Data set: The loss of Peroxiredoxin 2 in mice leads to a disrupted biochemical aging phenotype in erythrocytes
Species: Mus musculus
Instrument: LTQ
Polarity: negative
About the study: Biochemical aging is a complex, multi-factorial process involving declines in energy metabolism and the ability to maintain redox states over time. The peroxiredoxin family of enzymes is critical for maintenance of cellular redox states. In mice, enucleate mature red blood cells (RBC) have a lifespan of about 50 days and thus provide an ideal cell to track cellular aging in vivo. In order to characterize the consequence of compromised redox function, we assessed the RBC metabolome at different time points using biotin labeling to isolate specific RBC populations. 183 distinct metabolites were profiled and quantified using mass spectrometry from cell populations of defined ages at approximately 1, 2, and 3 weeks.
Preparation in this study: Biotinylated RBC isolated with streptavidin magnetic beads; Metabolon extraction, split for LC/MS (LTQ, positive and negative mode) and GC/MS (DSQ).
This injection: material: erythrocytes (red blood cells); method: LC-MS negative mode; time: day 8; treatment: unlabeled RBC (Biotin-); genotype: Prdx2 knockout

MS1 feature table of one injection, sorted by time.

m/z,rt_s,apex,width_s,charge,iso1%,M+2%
660.3,323,5.2e3,8,-,-,-
440.6,323,5.0e3,2,-,-,-
391.4,323,5.0e3,3,-,-,-
156.2,323,4.6e3,6,-,-,-
398.4,323,1.6e4,2,-,-,-
425.3,323,1.5e4,2,1,33,-
437.4,323,1.4e4,2,1,38,-
310.5,323,1.0e4,5,-,-,-
650.7,323,8.9e3,2,-,-,-
554.5,323,8.6e3,5,-,-,-
656.4,323,7.0e3,4,-,-,-
694.6,323,5.1e3,1,-,-,-
492.5,323,3.8e3,3,-,-,-
817.3,323,3.5e3,4,-,-,-
692.4,323,3.2e3,2,-,-,-
896.3,323,2.6e3,1,-,-,-
355.2,323,1.6e4,7,-,-,-
527.4,323,1.4e4,3,-,-,-
487.4,323,1.2e4,2,-,-,-
588.5,323,1.1e4,3,-,-,-
528.3,323,9.1e3,3,-,-,-
495.3,323,8.2e3,3,-,-,-
695.7,323,7.6e3,2,-,-,-
458.3,323,5.8e3,7,-,-,-
218.2,323,4.8e3,5,-,-,-
683.5,323,4.7e3,3,-,-,-
894.1,323,4.5e3,4,-,-,-
722.3,323,4.3e3,4,-,-,-
721.7,323,4.0e3,2,-,-,-
204.2,323,3.3e3,4,-,-,-
453.5,324,1.4e4,1,-,-,-
430.3,324,1.1e4,3,-,-,-
542.5,324,1.0e4,3,-,-,-
335.4,324,7.4e3,5,-,-,-
356.3,324,7.4e3,8,-,-,-
412.8,324,7.2e3,5,-,-,-
566.3,324,5.9e3,4,-,-,-
287.9,324,5.6e3,2,-,-,-
871.7,324,5.3e3,3,-,-,-
658.0,324,4.9e3,2,-,-,-
679.5,324,4.6e3,2,-,-,-
697.9,324,3.8e3,3,-,-,-
399.1,324,1.5e4,6,-,-,-
366.3,324,1.4e4,5,-,-,-
309.2,324,1.2e4,2,-,-,-
520.5,324,1.1e4,10,-,-,-
429.3,324,1.1e4,4,-,-,-
369.3,324,9.3e3,6,-,-,-
642.6,324,6.5e3,5,-,-,-
737.5,324,6.1e3,3,-,-,-
288.2,324,5.8e3,4,-,-,-
452.8,324,5.6e3,2,-,-,-
723.8,324,4.3e3,3,-,-,-
819.1,324,3.9e3,4,-,-,-
637.4,324,1.6e4,5,-,-,-
654.4,324,1.3e4,3,-,-,-
845.5,324,9.4e3,3,-,-,-
649.4,324,8.2e3,5,-,-,-
763.7,324,7.6e3,5,-,-,-
692.0,324,7.1e3,5,-,-,-
451.4,324,7.1e3,10,-,-,-
500.3,324,6.7e3,3,-,-,-
705.3,324,4.9e3,3,-,-,-
636.8,325,1.4e4,2,-,-,-
638.0,325,1.3e4,3,-,-,-
398.1,325,1.2e4,2,-,-,-
387.3,325,1.2e4,4,-,-,-
418.3,325,9.2e3,3,-,-,-
635.7,325,9.1e3,4,-,-,-
654.2,325,8.9e3,4,-,-,-
501.3,325,8.3e3,2,-,-,-
141.2,325,8.0e3,5,-,-,-
669.2,325,6.4e3,4,-,-,-
596.5,325,5.9e3,4,-,-,-
547.3,325,5.7e3,3,-,-,-
236.2,325,4.9e3,4,-,-,-
639.5,325,4.3e3,6,-,-,-
416.2,325,4.1e3,2,-,-,-
248.2,325,3.9e3,3,-,-,-
594.4,325,3.7e3,4,-,-,-
336.5,325,3.1e3,2,-,-,-
344.3,325,1.6e4,2,-,-,-
235.2,325,1.2e4,3,-,-,-
499.3,325,1.2e4,3,-,-,-
526.7,325,9.9e3,2,-,-,-
193.2,325,7.4e3,3,-,-,-
464.7,325,6.8e3,4,-,-,-
494.4,325,6.5e3,5,-,-,-
582.6,325,5.7e3,4,-,-,-
434.4,325,5.5e3,7,-,-,-
308.3,325,4.0e3,6,-,-,-
599.6,325,3.7e3,3,-,-,-
373.5,325,1.6e4,4,-,-,-
395.4,325,1.6e4,2,-,-,-
465.1,325,1.4e4,2,-,-,-
389.0,325,1.4e4,3,-,-,-
396.4,325,1.2e4,1,-,-,-
393.7,325,1.0e4,6,-,-,-
521.3,325,1.0e4,3,-,-,-
419.4,325,1.0e4,11,-,-,-
